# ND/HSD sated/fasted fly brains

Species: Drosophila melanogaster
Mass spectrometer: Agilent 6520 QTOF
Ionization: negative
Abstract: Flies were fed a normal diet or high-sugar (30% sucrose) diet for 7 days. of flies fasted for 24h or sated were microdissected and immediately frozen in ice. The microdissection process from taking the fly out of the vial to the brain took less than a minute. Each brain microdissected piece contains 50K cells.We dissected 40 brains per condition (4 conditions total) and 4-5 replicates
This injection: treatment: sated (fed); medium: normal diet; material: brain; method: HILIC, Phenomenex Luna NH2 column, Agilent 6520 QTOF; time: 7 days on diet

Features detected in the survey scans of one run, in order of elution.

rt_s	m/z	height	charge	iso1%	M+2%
1804	312.906	2.0e3	-	-	-
1804	177.041	9.9e2	-	-	-
1804	152.930	6.5e2	-	-	-
1804	98.952	6.5e2	-	-	-
1805	129.092	6.7e2	-	-	-
1806	330.919	6.9e2	-	-	-
1806	372.867	6.6e2	-	-	-
1808	257.924	1.5e3	-	-	-
1808	416.876	8.4e2	-	-	-
1810	358.880	9.6e2	-	-	-
1810	353.857	7.2e2	-	-	-
1810	711.477	6.9e2	-	-	-
1810	265.150	6.9e2	-	-	-
1811	490.798	9.2e2	-	-	-
1814	399.861	1.1e3	-	-	-
1815	339.898	7.4e2	-	-	-
1816	272.882	6.7e2	-	-	-
1817	639.780	6.8e2	-	-	-
1819	150.938	8.8e2	-	-	-
1819	233.044	8.2e2	-	-	-
1819	227.201	6.8e2	-	-	-
1821	358.879	9.6e2	-	-	-
1821	253.023	8.0e2	-	-	-
1822	441.873	7.0e2	-	-	-
1823	194.937	1.4e3	-	-	-
1823	710.472	1.2e3	-	-	-
1824	120.037	8.6e2	-	-	-
1824	174.057	7.6e2	-	-	-
1825	1000.927	2.2e3	-	-	-
1825	413.874	8.8e2	-	-	-
1825	98.952	7.6e2	-	-	-
1825	209.069	6.9e2	-	-	-
1826	285.046	1.1e3	-	-	-
1826	358.884	9.8e2	-	-	-
1827	265.149	7.9e2	-	-	-
1827	810.968	7.8e2	-	-	-
1829	983.995	1.3e3	-	-	-
1830	691.975	1.3e3	-	-	-
1830	1015.983	1.3e3	-	-	-
1830	1031.980	8.1e2	-	-	-
1831	208.068	1.4e3	-	-	-
1832	358.876	9.2e2	-	-	-
1832	417.076	6.7e2	-	-	-
1834	259.924	8.2e2	-	-	-
1834	141.016	6.7e2	-	-	-
1835	314.903	8.6e2	-	-	-
1835	354.855	6.7e2	-	-	-
1837	490.799	6.8e2	-	-	-
1839	283.264	1.6e3	-	-	-
1839	260.920	7.2e2	-	-	-
1842	254.905	6.8e2	-	-	-
1842	537.805	6.7e2	-	-	-
1843	192.903	1.7e3	-	-	-
1843	330.915	1.1e3	-	-	-
1844	235.182	8.8e2	-	-	-
1844	374.850	7.4e2	-	-	-
1845	196.909	8.1e2	-	-	-
1845	209.934	7.0e2	-	-	-
1845	339.895	6.9e2	-	-	-
1846	209.070	8.5e2	-	-	-
1846	176.929	7.4e2	-	-	-
1847	710.974	1.1e3	-	-	-
1848	983.999	9.5e2	-	-	-
1848	364.887	6.9e2	-	-	-
1848	697.464	6.9e2	-	-	-
1849	196.903	6.9e2	-	-	-
1850	150.936	9.9e2	-	-	-
1850	356.994	9.4e2	-	-	-
1852	234.923	1.7e3	-	-	-
1852	552.818	1.3e3	-	-	-
1852	233.044	1.2e3	-	-	-
1852	314.903	7.8e2	-	-	-
1852	293.178	7.1e2	-	-	-
1852	594.781	6.9e2	-	-	-
1853	580.815	1.0e3	-	-	-
1853	380.905	1.0e3	-	-	-
1854	413.867	9.8e2	-	-	-
1854	247.045	9.0e2	-	-	-
1854	193.052	8.1e2	-	-	-
1855	287.910	7.5e2	-	-	-
1856	500.839	1.4e3	-	-	-
1856	318.885	1.1e3	-	-	-
1856	150.939	1.1e3	-	-	-
1856	293.893	1.0e3	-	-	-
1856	193.055	9.9e2	-	-	-
1856	638.781	9.2e2	-	-	-
1857	435.084	1.4e3	-	-	-
1857	212.915	7.4e2	-	-	-
1858	354.855	7.3e2	-	-	-
1858	209.066	6.7e2	-	-	-
1860	259.921	1.1e3	-	-	-
1862	417.074	7.3e2	-	-	-
1863	983.985	7.5e2	-	-	-
1864	114.926	8.8e2	-	-	-
1864	612.786	8.0e2	-	-	-
1866	138.939	7.5e2	-	-	-
1867	270.881	2.0e3	-	-	-
1867	198.956	6.7e2	-	-	-
1867	137.936	6.7e2	-	-	-
1868	208.070	1.8e3	-	-	-
1868	594.775	9.0e2	-	-	-
1870	434.974	7.1e2	-	-	-
1871	984.004	9.8e2	-	-	-
1871	209.069	6.5e2	-	-	-
1874	560.808	6.8e2	-	-	-
1874	711.475	6.7e2	-	-	-
1876	272.882	6.6e2	-	-	-
1877	983.990	8.6e2	-	-	-
1878	247.049	1.2e3	-	-	-
1881	235.180	7.6e2	-	-	-
1882	199.168	7.8e2	-	-	-
1882	247.045	7.7e2	-	-	-
1883	285.099	1.7e3	-	-	-
1883	285.048	1.2e3	-	-	-
1884	196.908	9.5e2	-	-	-
1884	186.972	8.6e2	-	-	-
1885	294.888	9.8e2	-	-	-
1886	580.812	7.8e2	-	-	-
1887	520.846	6.6e2	-	-	-
1888	577.817	1.1e3	-	-	-
1888	519.845	9.3e2	-	-	-
1888	253.020	9.1e2	-	-	-
1888	177.041	9.0e2	-	-	-
1889	455.831	8.0e2	-	-	-
1889	638.787	7.7e2	-	-	-
1890	311.904	7.7e2	-	-	-
1890	374.851	7.0e2	-	-	-
1892	214.913	8.7e2	-	-	-
1892	287.913	6.9e2	-	-	-
1893	458.829	1.2e3	-	-	-
1893	533.813	9.0e2	-	-	-
1894	235.181	8.3e2	-	-	-
1894	413.823	7.6e2	-	-	-
1894	152.931	7.4e2	-	-	-
1894	173.076	7.3e2	-	-	-
1895	259.921	1.0e3	-	-	-
1895	120.039	7.4e2	-	-	-
1896	138.936	9.0e2	-	-	-
1896	413.874	7.6e2	-	-	-
1896	1031.981	6.9e2	-	-	-
1897	439.877	7.4e2	-	-	-
1897	710.979	7.0e2	-	-	-
1898	723.982	1.2e3	-	-	-
1898	356.999	8.6e2	-	-	-
1900	579.815	9.8e2	-	-	-
1900	193.055	7.5e2	-	-	-
1900	441.871	6.8e2	-	-	-
1901	294.893	6.7e2	-	-	-
1902	435.086	8.9e2	-	-	-
1903	285.045	1.2e3	-	-	-
1903	358.882	8.7e2	-	-	-
1903	353.861	6.9e2	-	-	-
1904	156.946	1.8e3	-	-	-
1904	233.047	1.1e3	-	-	-
1904	138.939	6.7e2	-	-	-
1905	358.878	7.6e2	-	-	-
1906	247.053	8.1e2	-	-	-
1906	330.917	7.7e2	-	-	-
1907	477.835	6.8e2	-	-	-
1910	233.044	9.7e2	-	-	-
1912	455.834	9.8e2	-	-	-
1912	352.858	1.4e3	-	-	-
1912	212.913	9.6e2	-	-	-
1912	416.872	6.9e2	-	-	-
1914	255.233	2.2e3	-	-	-
1914	435.084	1.5e3	-	-	-
1914	415.876	6.7e2	-	-	-
1915	150.937	1.0e3	-	-	-
1915	417.074	8.4e2	-	-	-
1915	205.159	7.4e2	-	-	-
1915	165.017	6.9e2	-	-	-
1917	380.904	9.1e2	-	-	-
1917	958.974	8.7e2	-	-	-
1918	247.046	9.0e2	-	-	-
1918	138.938	7.0e2	-	-	-
1919	120.038	7.8e2	-	-	-
1919	330.917	7.3e2	-	-	-
1921	253.019	9.3e2	-	-	-
1921	413.873	7.7e2	-	-	-
1921	227.201	6.7e2	-	-	-
1922	233.045	8.9e2	-	-	-
1922	152.932	6.5e2	-	-	-
1923	439.876	8.8e2	-	-	-
1924	356.995	1.0e3	-	-	-
1925	710.471	9.5e2	-	-	-
1926	234.921	1.5e3	-	-	-
1926	536.806	1.1e3	-	-	-
1926	121.030	9.2e2	-	-	-
1926	656.791	8.5e2	-	-	-
1926	259.923	8.0e2	-	-	-
1926	415.877	7.4e2	-	-	-
1926	254.905	6.5e2	-	-	-
1927	293.891	8.8e2	-	-	-
1928	285.046	1.1e3	-	-	-
1928	314.903	7.9e2	-	-	-
1931	235.184	8.4e2	-	-	-
1932	192.903	1.5e3	-	-	-
1932	294.889	8.9e2	-	-	-
1932	413.823	7.2e2	-	-	-
1933	134.973	9.2e2	-	-	-
1933	287.913	6.6e2	-	-	-
1934	312.906	1.5e3	-	-	-
1934	500.839	1.2e3	-	-	-
1935	257.924	1.3e3	-	-	-
1935	214.912	9.9e2	-	-	-
1935	552.820	9.5e2	-	-	-
1935	235.179	9.2e2	-	-	-
1936	1030.012	9.5e2	-	-	-
1936	176.930	7.7e2	-	-	-
1936	417.072	6.5e2	-	-	-
1937	364.889	8.7e2	-	-	-
1940	120.039	9.1e2	-	-	-
1940	212.912	8.1e2	-	-	-
1940	807.993	6.7e2	-	-	-
1941	260.918	8.3e2	-	-	-
1942	310.900	1.6e3	1	33	-
1942	520.846	7.5e2	-	-	-
1942	314.896	7.3e2	-	-	-
1942	227.202	7.0e2	-	-	-
1945	577.819	7.3e2	-	-	-
1946	283.267	1.2e3	-	-	-
1946	358.879	8.6e2	-	-	-
1948	380.908	8.3e2	-	-	-
1948	138.941	7.4e2	-	-	-
1949	312.908	1.0e3	-	-	-
1950	473.845	1.8e3	-	-	-
1950	193.055	1.2e3	-	-	-
1950	186.971	1.0e3	-	-	-
1950	415.872	7.4e2	-	-	-
1951	235.182	8.4e2	-	-	-
1952	150.937	8.4e2	-	-	-
1953	274.880	1.3e3	-	-	-
1953	656.788	7.2e2	-	-	-
1953	434.971	7.1e2	-	-	-
1954	270.882	1.4e3	-	-	-
1954	1015.983	1.3e3	-	-	-
1954	579.818	9.1e2	-	-	-
1954	253.019	8.2e2	-	-	-
1954	186.975	6.9e2	-	-	-
1954	354.854	6.8e2	-	-	-
1954	209.065	6.5e2	-	-	-
1955	983.995	2.1e3	-	-	-
1955	176.045	2.1e3	-	-	-
1955	208.070	1.7e3	-	-	-
1955	691.972	1.7e3	-	-	-
1955	310.902	1.7e3	-	-	-
1955	293.891	1.2e3	-	-	-
1955	261.056	1.1e3	-	-	-
1955	1031.977	9.0e2	-	-	-
1955	794.008	7.8e2	-	-	-
1955	314.902	7.7e2	-	-	-
1955	413.873	7.4e2	-	-	-
1955	287.909	6.7e2	-	-	-
1957	115.077	8.6e2	-	-	-
1957	430.833	8.2e2	-	-	-
1957	533.812	7.0e2	-	-	-
1958	177.042	8.7e2	-	-	-
1958	114.926	7.5e2	-	-	-
1959	214.913	8.5e2	-	-	-
1960	285.100	1.5e3	-	-	-
1960	233.045	9.8e2	-	-	-
1960	364.889	8.0e2	-	-	-
1961	417.074	6.8e2	-	-	-
1962	212.916	7.0e2	-	-	-
1963	330.919	7.1e2	-	-	-
1965	257.923	7.3e2	-	-	-
1966	209.070	9.1e2	-	-	-
1966	294.889	9.0e2	-	-	-
1966	247.054	8.6e2	-	-	-
1966	594.774	7.2e2	-	-	-
1966	710.970	6.8e2	-	-	-
1966	580.815	6.6e2	-	-	-
1967	380.905	8.3e2	-	-	-
1968	129.093	7.6e2	-	-	-
1968	519.848	6.5e2	-	-	-
1969	234.922	1.5e3	-	-	-
1969	318.886	8.5e2	-	-	-
1969	477.840	6.7e2	-	-	-
1970	352.861	1.1e3	-	-	-
1971	274.881	1.0e3	-	-	-
1971	415.876	7.2e2	-	-	-
1971	413.876	6.6e2	-	-	-
1973	248.971	2.1e3	-	-	-
1973	177.041	8.6e2	-	-	-
1975	578.815	1.3e3	-	-	-
1975	257.926	8.3e2	-	-	-
1975	417.070	7.6e2	-	-	-
1977	283.265	1.3e3	-	-	-
1977	458.827	8.3e2	-	-	-
1977	723.984	7.6e2	-	-	-
1978	364.886	7.5e2	-	-	-
1978	330.915	6.7e2	-	-	-
1982	285.049	1.1e3	-	-	-
1982	253.023	8.4e2	-	-	-
1982	98.952	7.5e2	-	-	-
1982	364.891	6.6e2	-	-	-
1983	247.048	1.1e3	-	-	-
1984	455.836	7.8e2	-	-	-
1985	208.072	1.5e3	-	-	-
1985	358.879	8.3e2	-	-	-
1986	285.100	1.4e3	-	-	-
1986	293.891	8.1e2	-	-	-
1986	227.200	6.7e2	-	-	-
1987	247.053	6.9e2	-	-	-
1989	457.836	8.3e2	-	-	-
1989	710.474	7.1e2	-	-	-
1990	235.182	9.3e2	-	-	-
1992	134.972	6.9e2	-	-	-
1992	121.029	6.5e2	-	-	-
1993	285.047	1.2e3	-	-	-
1993	138.938	6.6e2	-	-	-
1994	519.854	7.0e2	-	-	-
1997	435.084	8.0e2	-	-	-
1998	1034.987	6.7e2	-	-	-
1998	724.481	6.5e2	-	-	-
1999	247.052	7.9e2	-	-	-
2000	186.972	7.5e2	-	-	-
2000	430.834	7.0e2	-	-	-
2001	255.233	2.2e3	-	-	-
2001	287.910	7.3e2	-	-	-
2002	285.099	1.4e3	-	-	-
2004	723.482	1.0e3	-	-	-
2006	208.068	1.6e3	-	-	-
2007	552.817	7.4e2	-	-	-
2008	958.967	8.7e2	-	-	-
2008	318.891	7.9e2	-	-	-
2008	227.203	7.8e2	-	-	-
2009	121.030	7.6e2	-	-	-
2009	265.149	7.2e2	-	-	-
2010	312.910	1.2e3	-	-	-
2010	380.903	8.7e2	-	-	-
2011	475.841	2.2e3	-	-	-
2013	358.877	7.7e2	-	-	-
2014	285.101	1.3e3	-	-	-
2014	247.049	9.9e2	-	-	-
2015	723.976	8.0e2	2	73	-
2016	186.974	7.6e2	-	-	-
2016	253.023	7.6e2	-	-	-
2018	177.040	8.8e2	-	-	-
2019	138.941	6.8e2	-	-	-
2021	338.893	1.9e3	-	-	-
2021	194.939	1.3e3	-	-	-
2021	120.041	7.0e2	-	-	-
2022	274.881	1.2e3	-	-	-
2022	318.887	9.8e2	-	-	-
2022	723.981	7.3e2	-	-	-
2023	283.264	1.3e3	-	-	-
2023	370.867	1.1e3	-	-	-
2023	259.921	7.8e2	-	-	-
2025	457.835	8.1e2	-	-	-
2025	519.849	6.5e2	-	-	-
2029	330.915	7.2e2	-	-	-
2030	356.993	8.8e2	-	-	-
2036	205.160	6.9e2	-	-	-
2036	141.018	6.6e2	-	-	-
2038	214.913	8.7e2	-	-	-
2038	177.042	8.5e2	-	-	-
2038	364.890	7.8e2	-	-	-
2038	535.812	7.3e2	-	-	-
2039	194.939	1.5e3	-	-	-
2041	150.937	9.3e2	-	-	-
2041	293.889	8.3e2	-	-	-
2041	259.923	7.0e2	-	-	-
2042	435.084	1.0e3	-	-	-
2042	1031.969	7.2e2	-	-	-
2046	257.926	7.2e2	-	-	-
2049	536.806	7.0e2	-	-	-
2049	176.927	6.5e2	-	-	-
2050	691.972	1.3e3	-	-	-
2050	1015.988	1.2e3	-	-	-
2051	177.037	8.0e2	-	-	-
2052	294.888	7.6e2	-	-	-
2052	691.981	7.4e2	-	-	-
2053	997.013	1.2e3	-	-	-
2053	235.179	8.9e2	-	-	-
2054	435.081	7.5e2	-	-	-
2054	134.972	6.9e2	-	-	-
2056	176.931	7.4e2	-	-	-
2056	358.880	7.2e2	-	-	-
2057	247.051	1.2e3	-	-	-
2057	440.867	9.4e2	-	-	-
2057	150.936	8.2e2	-	-	-
2058	186.975	8.2e2	-	-	-
2058	311.906	7.0e2	-	-	-
2059	233.042	9.5e2	-	-	-
2059	457.831	8.9e2	-	-	-
2059	177.039	7.7e2	-	-	-
2061	380.902	7.7e2	-	-	-
2061	120.038	7.6e2	-	-	-
2062	114.927	7.2e2	-	-	-
2062	199.166	6.7e2	-	-	-
2063	193.055	1.2e3	-	-	-
2063	1042.041	7.5e2	-	-	-
2063	294.891	7.1e2	-	-	-
2063	364.889	6.6e2	-	-	-
2067	259.920	6.6e2	-	-	-
2069	234.923	1.5e3	-	-	-
2069	310.899	1.5e3	-	-	-
2069	984.003	1.2e3	-	-	-
2069	177.043	7.7e2	-	-	-
